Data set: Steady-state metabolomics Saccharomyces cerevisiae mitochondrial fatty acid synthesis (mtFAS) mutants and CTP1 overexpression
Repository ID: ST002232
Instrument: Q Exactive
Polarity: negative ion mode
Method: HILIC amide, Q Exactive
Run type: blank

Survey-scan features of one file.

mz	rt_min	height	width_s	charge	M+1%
200.094	6.28	1.6e6	12	-	-
119.062	6.28	1.4e6	12	-	-
132.061	6.28	1.2e6	12	-	-
130.046	6.28	1.1e6	12	-	-
133.052	6.29	4.1e6	12	-	-
147.068	6.29	3.8e6	12	-	-
186.079	6.29	3.2e6	12	-	-
93.010	6.29	2.9e6	12	-	-
189.078	6.29	2.8e6	12	1	12
161.047	6.29	1.9e6	12	1	11
135.057	6.29	1.9e6	12	-	-
161.083	6.29	1.6e6	12	-	-
172.052	6.29	1.6e6	12	-	-
158.047	6.29	1.3e6	12	-	-
203.094	6.29	1.2e6	12	-	-
166.062	6.29	1.2e6	12	-	-
190.073	6.29	1.1e6	12	-	-
147.031	6.29	1.1e6	12	-	-
137.036	6.29	1.8e6	12	-	-
164.047	6.29	1.7e6	11	-	-
178.062	6.29	1.3e6	12	-	-
99.020	6.29	1.2e6	12	-	-
123.020	6.29	1.1e6	12	-	-
94.030	6.29	1.1e6	12	-	-
134.895	6.30	6.1e6	3	-	-
96.009	6.30	1.3e6	12	-	-
117.019	6.30	1.2e6	2	-	-
136.892	6.31	2.1e6	3	-	-
75.009	6.31	1.4e6	12	-	-
134.036	6.34	6.6e6	12	-	-
159.068	6.34	6.2e6	12	-	-
144.057	6.34	5.9e6	12	-	-
124.052	6.34	5.8e6	12	-	-
136.052	6.34	4.9e6	12	1	7
122.036	6.34	4.9e6	12	-	-
150.067	6.34	4.4e6	12	-	-
123.057	6.34	4.4e6	12	-	-
92.026	6.34	4.1e6	12	-	-
107.025	6.34	3.7e6	12	1	6
162.067	6.34	3.4e6	12	-	-
121.041	6.34	3.4e6	12	-	-
146.036	6.34	3.4e6	11	-	-
173.083	6.34	3.3e6	12	-	-
82.030	6.34	2.9e6	5	-	-
119.025	6.34	2.6e6	12	-	-
110.036	6.34	2.1e6	12	-	-
108.057	6.34	2.0e6	12	-	-
81.046	6.34	1.9e6	5	-	-
149.047	6.34	1.9e6	12	-	-
97.041	6.34	1.7e6	12	-	-
138.067	6.34	1.7e6	12	-	-
205.073	6.34	1.6e6	12	-	-
82.041	6.34	1.5e6	2	-	-
96.057	6.34	1.5e6	12	-	-
117.046	6.34	1.5e6	12	-	-
139.051	6.34	1.4e6	12	-	-
104.026	6.34	1.2e6	12	-	-
159.031	6.34	1.2e6	12	-	-
79.030	6.34	1.2e6	11	-	-
150.031	6.34	1.1e6	12	-	-
173.047	6.34	2.6e6	12	-	-
108.021	6.34	1.2e6	12	-	-
134.895	6.35	4.4e6	1	-	-
156.057	6.36	3.4e6	12	-	-
115.030	6.36	2.4e6	6	-	-
184.063	6.36	1.7e6	12	-	-
143.036	6.36	1.4e6	12	-	-
224.094	6.36	1.3e6	7	-	-
121.052	6.36	4.2e6	12	1	6
146.073	6.36	3.6e6	12	-	-
175.063	6.36	3.4e6	12	-	-
160.052	6.36	3.4e6	12	-	-
183.068	6.36	3.1e6	12	-	-
210.079	6.36	2.7e6	11	1	11
142.041	6.36	2.7e6	12	-	-
172.063	6.36	2.5e6	12	-	-
169.052	6.36	2.1e6	12	-	-
196.063	6.36	1.9e6	11	1	14
155.037	6.36	1.8e6	12	-	-
212.094	6.36	1.7e6	11	-	-
225.089	6.36	1.7e6	7	1	16
216.089	6.36	1.6e6	12	-	-
228.089	6.36	1.4e6	6	-	-
199.063	6.36	1.4e6	12	-	-
213.089	6.36	1.3e6	6	-	-
182.047	6.36	1.1e6	11	-	-
226.073	6.36	1.1e6	11	-	-
213.078	6.36	1.1e6	7	-	-
170.072	6.36	1.1e6	6	-	-
98.025	6.37	3.2e6	10	-	-
82.041	6.37	1.3e6	3	-	-
83.025	6.40	6.9e6	3	-	-
82.041	6.40	1.4e6	1	-	-
134.895	6.42	5.7e6	2	-	-
136.892	6.42	1.5e6	6	-	-
106.041	6.55	3.9e6	2	1	5
109.041	6.61	1.4e6	4	-	-
106.041	6.74	2.4e6	1	1	6
234.976	6.81	1.5e6	24	-	-
141.017	6.81	1.3e6	8	-	-
217.003	6.84	6.6e6	20	-	-
201.026	6.84	2.9e6	19	-	-
128.036	6.91	1.4e6	5	1	5
130.041	6.98	1.5e6	1	-	-
109.041	7.00	2.5e6	4	1	5
91.030	7.00	1.9e6	1	1	6
83.025	7.00	1.8e6	5	1	4
132.057	7.00	1.6e6	1	-	-
130.041	7.00	1.4e6	1	-	-
85.005	7.06	1.2e6	2	-	-
106.041	7.09	6.6e6	1	1	5
130.041	7.09	2.1e6	1	-	-
132.057	7.09	1.7e6	1	1	8
120.057	7.09	1.5e6	1	-	-
90.010	7.09	1.2e6	1	-	-
157.052	7.09	1.2e6	1	-	-
83.025	7.09	1.2e6	4	-	-
171.068	7.09	1.2e6	1	-	-
148.052	7.09	1.1e6	1	-	-
131.037	7.09	1.1e6	1	-	-
146.966	7.10	2.0e6	5	-	-
130.088	7.10	1.2e6	9	1	7
85.004	7.17	1.7e6	15	-	-
106.041	7.19	5.9e6	1	1	5
83.025	7.19	1.3e6	2	1	3
106.041	7.39	2.8e6	2	1	5
106.041	7.42	5.7e6	1	1	5
109.041	7.42	1.6e6	1	1	6
83.025	7.42	1.2e6	1	1	3
91.030	7.42	1.2e6	1	1	6
85.004	7.48	1.3e6	4	-	-
141.017	7.54	1.5e6	4	-	-
202.988	7.55	1.2e6	41	-	-
184.010	7.55	1.2e6	30	1	2
106.041	7.56	2.1e6	1	1	5
201.026	7.65	4.3e6	41	-	-
106.041	7.66	3.1e6	1	1	5
85.004	7.72	1.1e6	1	-	-
234.976	7.73	1.5e6	42	1	7
106.041	7.77	1.7e6	1	1	7
106.041	7.82	2.1e6	1	1	6
106.041	7.84	1.9e6	1	-	-
106.041	7.88	2.6e6	2	1	5
106.041	8.02	1.7e6	2	1	6
106.041	8.06	2.9e6	2	1	5
109.041	8.13	1.3e6	5	-	-
134.895	8.14	5.2e6	11	-	-
136.892	8.14	1.6e6	11	-	-
109.041	8.15	2.1e6	2	-	-
83.025	8.15	1.4e6	3	-	-
132.057	8.15	1.3e6	2	1	7
179.035	8.19	5.6e6	2	1	11
135.045	8.19	2.2e6	4	-	-
134.895	8.21	6.0e6	2	-	-
136.892	8.21	1.9e6	2	-	-
98.025	8.21	1.5e6	2	1	4
130.041	8.22	4.1e6	1	1	7
132.057	8.22	3.6e6	1	1	8
91.030	8.22	3.4e6	2	1	5
109.041	8.22	3.2e6	2	1	6
120.057	8.22	2.9e6	1	1	5
171.068	8.22	2.1e6	1	1	12
157.052	8.22	2.1e6	1	1	9
83.025	8.22	2.1e6	2	1	3
134.036	8.22	2.0e6	4	1	7
131.037	8.22	2.0e6	1	1	6
145.052	8.22	2.0e6	1	-	-
148.052	8.22	1.9e6	3	1	7
105.046	8.22	1.9e6	2	1	4
118.041	8.22	1.6e6	2	1	6
90.010	8.22	1.5e6	2	-	-
159.068	8.22	1.5e6	1	1	8
144.057	8.22	1.4e6	1	1	6
93.010	8.22	1.4e6	8	1	5
116.026	8.22	1.4e6	1	1	5
122.036	8.22	1.4e6	4	1	5
121.052	8.22	1.3e6	1	-	-
136.052	8.22	1.2e6	2	1	6
107.037	8.22	1.2e6	3	-	-
89.015	8.22	1.1e6	2	-	-
163.063	8.22	1.1e6	3	1	7
92.026	8.22	1.1e6	2	-	-
124.052	8.22	1.1e6	2	-	-
85.004	8.28	1.9e6	6	-	-
136.892	8.30	1.2e6	17	-	-
109.041	8.38	2.2e6	1	1	6
83.025	8.38	1.6e6	2	-	-
91.030	8.38	1.6e6	1	-	-
132.057	8.38	1.2e6	1	1	8
75.009	8.45	1.1e6	1	-	-
116.929	8.46	3.8e6	38	-	-
106.041	8.55	4.7e6	3	1	6
109.041	8.55	1.5e6	3	-	-
83.025	8.55	1.3e6	3	1	4
91.030	8.55	1.1e6	3	-	-
106.041	8.67	5.6e6	2	1	6
91.030	8.67	1.3e6	2	1	5
83.025	8.67	1.2e6	3	1	4
85.004	8.73	1.8e6	7	-	-
146.966	8.75	1.4e6	18	-	-
109.041	8.77	1.3e6	1	-	-
83.025	8.77	1.1e6	1	1	3
109.041	8.89	1.9e6	1	-	-
83.025	8.89	1.4e6	1	-	-
106.041	8.99	6.9e6	1	1	5
109.041	8.99	2.0e6	1	1	6
83.025	8.99	1.6e6	1	-	-
91.030	8.99	1.6e6	1	1	5
132.057	8.99	1.2e6	1	1	7
93.010	8.99	1.1e6	7	1	4
106.041	9.07	5.6e6	2	-	-
83.025	9.07	1.5e6	2	1	4
106.041	9.18	6.6e6	1	1	6
109.041	9.18	2.6e6	1	1	5
83.025	9.18	2.1e6	2	1	3
98.025	9.18	1.7e6	2	-	-
91.030	9.18	1.6e6	2	1	6
132.057	9.18	1.2e6	1	1	9
122.036	9.18	1.1e6	2	1	6
106.041	9.53	5.6e6	1	1	5
109.041	9.53	1.9e6	1	-	-
83.025	9.53	1.5e6	1	-	-
91.030	9.53	1.4e6	1	-	-
130.041	9.62	1.3e6	2	1	8
106.041	9.63	5.1e6	2	1	5
83.025	9.63	1.5e6	1	-	-
91.030	9.63	1.2e6	2	1	6
109.041	9.72	1.7e6	2	-	-
83.025	9.73	1.6e6	2	1	3
106.041	9.77	5.9e6	1	1	5
91.030	9.77	1.5e6	1	-	-
83.025	9.83	1.6e6	2	1	3
109.041	9.92	1.2e6	8	-	-
85.005	9.92	1.5e6	2	-	-
146.966	10.04	2.0e6	41	-	-
106.041	10.05	6.6e6	1	1	6
109.041	10.05	1.7e6	1	-	-
109.041	10.16	2.5e6	1	1	5
91.030	10.16	2.2e6	1	1	6
130.041	10.16	2.1e6	1	1	7
132.057	10.16	2.0e6	1	1	7
83.025	10.16	1.8e6	1	-	-
134.036	10.16	1.5e6	1	1	6
120.057	10.16	1.4e6	1	-	-
148.052	10.16	1.2e6	1	-	-
122.036	10.16	1.1e6	1	-	-
105.046	10.16	1.1e6	1	-	-
171.068	10.16	1.1e6	1	1	11
131.037	10.16	1.1e6	1	-	-
91.030	10.20	1.7e6	2	-	-
132.057	10.20	1.4e6	2	-	-
130.041	10.21	1.1e6	2	-	-
130.041	10.25	1.5e6	1	-	-
217.003	10.26	3.9e6	2	1	7
109.041	10.26	2.0e6	2	-	-
91.030	10.26	1.7e6	1	-	-
98.025	10.26	1.5e6	1	-	-
83.025	10.26	1.5e6	1	-	-
132.057	10.26	1.4e6	1	-	-
134.036	10.26	1.1e6	1	-	-
120.057	10.26	1.1e6	1	-	-
201.026	10.26	1.7e6	2	-	-
146.966	10.27	2.0e6	2	-	-
130.041	10.30	1.9e6	2	1	7
132.057	10.30	1.9e6	2	-	-
120.057	10.30	1.4e6	2	1	6
134.036	10.30	1.3e6	15	1	8
171.068	10.30	1.2e6	2	1	9
90.010	10.30	1.1e6	4	1	5
105.046	10.30	1.1e6	1	1	8
85.004	10.32	1.9e6	4	-	-
134.895	10.35	4.3e6	8	-	-
136.892	10.35	1.3e6	8	-	-
83.025	10.37	2.0e6	3	-	-
109.041	10.37	2.7e6	2	1	5
91.030	10.37	2.1e6	3	-	-
122.036	10.37	1.1e6	11	-	-
85.005	10.37	1.5e6	1	-	-
134.895	10.39	3.8e6	1	-	-
146.966	10.39	1.4e6	1	-	-
136.892	10.39	1.2e6	1	-	-
93.010	10.42	1.3e6	30	-	-
134.895	10.45	4.2e6	1	-	-
116.929	10.45	2.8e6	1	-	-
146.966	10.45	1.4e6	1	-	-
136.892	10.45	1.3e6	1	-	-
201.026	10.45	1.1e6	1	-	-
83.025	10.47	1.7e6	6	-	-
134.895	10.50	5.2e6	1	-	-
217.003	10.50	2.6e6	3	1	7
85.004	10.50	2.5e6	9	-	-
136.892	10.50	1.6e6	2	-	-
98.025	10.51	1.5e6	7	-	-
136.892	10.52	1.4e6	2	-	-
146.966	10.58	1.5e6	4	-	-
132.057	10.61	2.0e6	2	-	-
83.025	10.61	1.9e6	2	-	-
130.041	10.61	1.9e6	2	1	6
120.057	10.61	1.6e6	2	-	-
148.052	10.61	1.3e6	3	-	-
105.046	10.61	1.2e6	2	-	-
134.895	10.61	4.1e6	4	-	-
136.892	10.61	1.3e6	4	-	-
85.005	10.63	1.9e6	1	-	-
83.025	10.65	1.4e6	2	-	-
106.041	10.68	6.4e6	1	1	5
109.041	10.68	1.5e6	2	-	-
130.041	10.68	1.3e6	2	-	-
83.025	10.68	1.2e6	1	-	-
134.895	10.77	3.9e6	3	-	-
136.892	10.77	1.2e6	3	-	-
146.966	10.78	1.5e6	3	-	-
109.041	10.81	1.9e6	3	-	-
83.025	10.81	1.5e6	10	-	-
130.041	10.81	1.5e6	2	1	6
132.057	10.81	1.4e6	3	-	-
116.929	10.83	2.6e6	4	-	-
130.041	10.92	1.7e6	1	1	6
132.057	10.92	1.5e6	1	1	8
120.057	10.92	1.1e6	2	1	9
134.895	10.97	3.9e6	2	-	-
116.929	10.97	2.7e6	2	-	-
146.966	10.97	1.4e6	1	-	-
136.892	10.97	1.2e6	2	-	-
106.041	11.11	6.4e6	4	1	5
83.025	11.13	1.3e6	13	-	-
201.026	11.16	1.4e6	10	-	-
83.025	11.17	1.5e6	3	-	-
109.041	11.18	2.0e6	4	-	-
91.030	11.19	1.8e6	3	-	-
130.041	11.19	1.7e6	2	1	6
132.057	11.19	1.6e6	2	1	6
120.057	11.19	1.2e6	2	-	-
146.966	11.21	1.8e6	41	-	-
134.895	11.41	6.8e6	9	-	-
96.960	11.42	4.2e6	7	-	-
136.892	11.42	2.1e6	9	-	-
96.960	11.91	3.4e6	11	-	-
141.017	12.61	2.6e6	49	1	5
201.026	12.64	2.8e6	58	1	11
217.003	12.72	4.8e6	66	1	7
566.157	12.85	4.3e6	4	1	20
539.138	12.85	1.5e6	4	1	22
116.929	13.54	5.2e6	268	-	-
75.009	15.68	1.3e6	1	-	-
75.009	15.70	1.9e6	1	-	-
75.009	15.75	2.1e6	1	-	-
98.025	15.75	1.1e6	1	-	-
116.929	15.80	4.7e6	2	-	-
194.906	15.80	4.2e6	5	1	0
134.895	15.80	2.1e6	5	1	1
201.026	15.80	1.7e6	5	-	-
141.017	15.83	1.4e6	5	-	-
75.009	15.84	2.2e6	1	-	-
98.025	15.84	1.4e6	1	-	-
75.009	15.87	2.3e6	1	-	-
98.025	15.87	1.2e6	1	-	-
75.009	15.93	2.1e6	1	1	3
98.025	15.93	1.4e6	3	1	5
116.929	15.94	5.3e6	5	-	-
75.009	15.97	2.1e6	2	-	-
116.929	16.00	4.7e6	1	1	0
75.009	16.06	1.9e6	2	-	-
75.009	16.11	2.4e6	4	-	-
98.025	16.12	1.6e6	3	-	-
117.020	16.13	1.1e6	1	1	4
116.929	16.21	4.6e6	1	-	-
75.009	16.21	2.4e6	3	-	-
75.009	16.25	2.1e6	1	-	-
98.025	16.25	1.3e6	3	-	-
75.009	16.30	2.5e6	5	-	-
98.025	16.30	1.7e6	5	-	-
85.004	16.33	1.3e6	4	-	-
116.929	16.37	5.0e6	7	-	-
194.906	16.37	3.7e6	7	-	-
75.009	16.38	2.4e6	2	-	-
75.009	16.46	2.6e6	6	-	-
98.025	16.53	1.4e6	2	-	-
85.004	16.58	1.3e6	3	-	-
98.025	16.58	1.3e6	2	-	-
194.906	16.63	3.1e6	10	1	1
134.895	16.63	1.5e6	10	-	-
75.009	16.68	2.3e6	1	-	-
75.009	16.75	2.4e6	4	-	-
98.025	16.77	1.7e6	7	-	-
194.906	16.81	2.7e6	3	-	-
134.895	16.86	1.8e6	1	-	-
75.009	16.88	2.5e6	6	-	-
98.025	16.88	1.3e6	3	-	-
85.004	16.88	1.1e6	3	-	-
98.025	16.96	1.7e6	5	-	-
85.004	16.99	1.1e6	3	-	-
98.025	16.99	1.4e6	2	-	-
75.009	17.01	2.0e6	2	-	-
116.929	17.04	3.0e6	2	-	-
75.009	17.05	2.3e6	2	1	2
98.025	17.06	1.6e6	3	-	-
116.929	17.08	3.9e6	4	-	-
75.009	17.13	2.0e6	1	-	-
75.009	17.15	2.4e6	3	1	3
